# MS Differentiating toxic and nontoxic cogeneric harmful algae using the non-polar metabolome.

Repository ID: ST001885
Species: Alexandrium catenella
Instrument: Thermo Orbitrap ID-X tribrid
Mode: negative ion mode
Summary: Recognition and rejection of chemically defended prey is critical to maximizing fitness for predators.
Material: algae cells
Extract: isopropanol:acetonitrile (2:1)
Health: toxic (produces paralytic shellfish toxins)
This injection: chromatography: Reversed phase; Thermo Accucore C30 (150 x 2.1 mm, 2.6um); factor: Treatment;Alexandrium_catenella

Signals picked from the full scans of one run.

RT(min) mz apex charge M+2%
4.21 1177.766 7.7e4 1 -
4.21 714.544 7.7e4 - -
4.21 906.556 7.5e4 - -
4.22 961.611 3.9e5 1 16
4.22 800.545 3.0e5 1 27
4.22 764.568 2.2e5 - -
4.22 908.611 1.5e5 1 -
4.22 583.414 1.5e5 - -
4.22 924.552 1.4e5 1 -
4.22 792.561 1.4e5 1 -
4.22 946.549 1.2e5 1 -
4.22 440.998 8.4e4 - -
4.22 1178.831 8.3e4 1 -
4.22 907.560 7.2e4 - -
4.24 724.573 3.1e5 1 -
4.24 1050.520 1.7e5 1 27
4.24 688.477 1.3e5 - -
4.24 813.490 1.1e5 - -
4.24 838.550 9.3e4 1 -
4.24 547.022 8.2e4 - -
4.24 771.527 7.6e4 - -
4.25 620.489 2.6e5 1 -
4.25 917.544 2.4e5 1 -
4.25 758.579 1.6e5 1 -
4.25 832.616 1.3e5 1 -
4.25 218.989 7.8e4 - -
4.25 711.484 7.2e4 - -
4.26 496.457 7.4e4 - -
4.27 846.610 2.4e5 1 -
4.27 600.498 2.3e5 1 -
4.27 750.500 1.9e5 - -
4.27 821.467 1.8e5 1 -
4.27 828.621 1.3e5 1 -
4.27 674.468 1.3e5 - -
4.27 707.489 1.2e5 1 -
4.27 819.484 1.1e5 - -
4.27 610.505 8.5e4 - -
4.27 609.484 8.3e4 - -
4.28 787.514 3.4e5 - -
4.28 911.520 1.8e5 1 -
4.28 789.510 1.0e5 - -
4.28 810.538 8.6e4 1 -
4.28 368.999 8.0e4 - -
4.28 872.553 7.6e4 - -
4.28 843.560 7.0e4 1 -
4.29 933.517 1.1e5 1 -
4.29 743.452 1.0e5 1 -
4.29 467.014 8.4e4 - -
4.30 1153.971 1.2e5 1 -
4.30 849.514 1.1e5 - -
4.30 319.001 7.2e4 - -
4.30 565.011 7.1e4 - -
4.30 806.543 3.2e5 1 -
4.30 1355.720 1.6e5 1 -
4.30 844.535 1.6e5 - -
4.30 212.911 1.2e5 - -
4.30 194.989 9.1e4 - -
4.30 620.450 8.1e4 - -
4.30 479.091 7.5e4 - -
4.30 555.007 7.1e4 - -
4.31 922.551 2.9e5 1 -
4.31 663.495 2.5e5 1 -
4.31 874.530 1.3e5 1 -
4.31 968.541 1.1e5 1 -
4.31 1065.635 8.1e4 1 -
4.31 220.984 7.8e4 - -
4.31 339.007 7.3e4 - -
4.31 262.995 7.0e4 - -
4.32 758.488 7.0e4 - -
4.33 769.547 1.5e5 - -
4.33 433.012 8.2e4 - -
4.33 841.536 7.1e4 - -
4.34 823.558 3.9e5 1 14
4.34 793.468 3.5e5 1 -
4.34 699.516 1.8e5 1 -
4.34 767.504 1.6e5 1 -
4.34 681.542 1.4e5 1 -
4.34 866.600 1.3e5 1 -
4.34 401.005 8.7e4 - -
4.34 511.020 8.0e4 - -
4.34 597.017 7.1e4 - -
4.35 714.508 1.7e5 - -
4.35 755.531 1.7e5 1 -
4.35 866.564 1.1e5 1 -
4.35 368.999 8.8e4 - -
4.35 993.597 8.0e4 - -
4.35 529.031 7.8e4 - -
4.35 584.453 7.5e4 - -
4.35 382.994 7.1e4 - -
4.35 872.626 7.0e4 - -
4.36 521.470 2.3e5 1 -
4.36 345.104 2.0e5 - -
4.36 405.071 7.7e4 - -
4.36 452.998 7.0e4 - -
4.37 869.499 3.0e5 1 -
4.37 383.353 2.7e5 1 -
4.37 633.485 2.4e5 1 -
4.37 341.145 9.7e4 - -
4.37 418.996 7.9e4 - -
4.37 593.082 7.6e4 - -
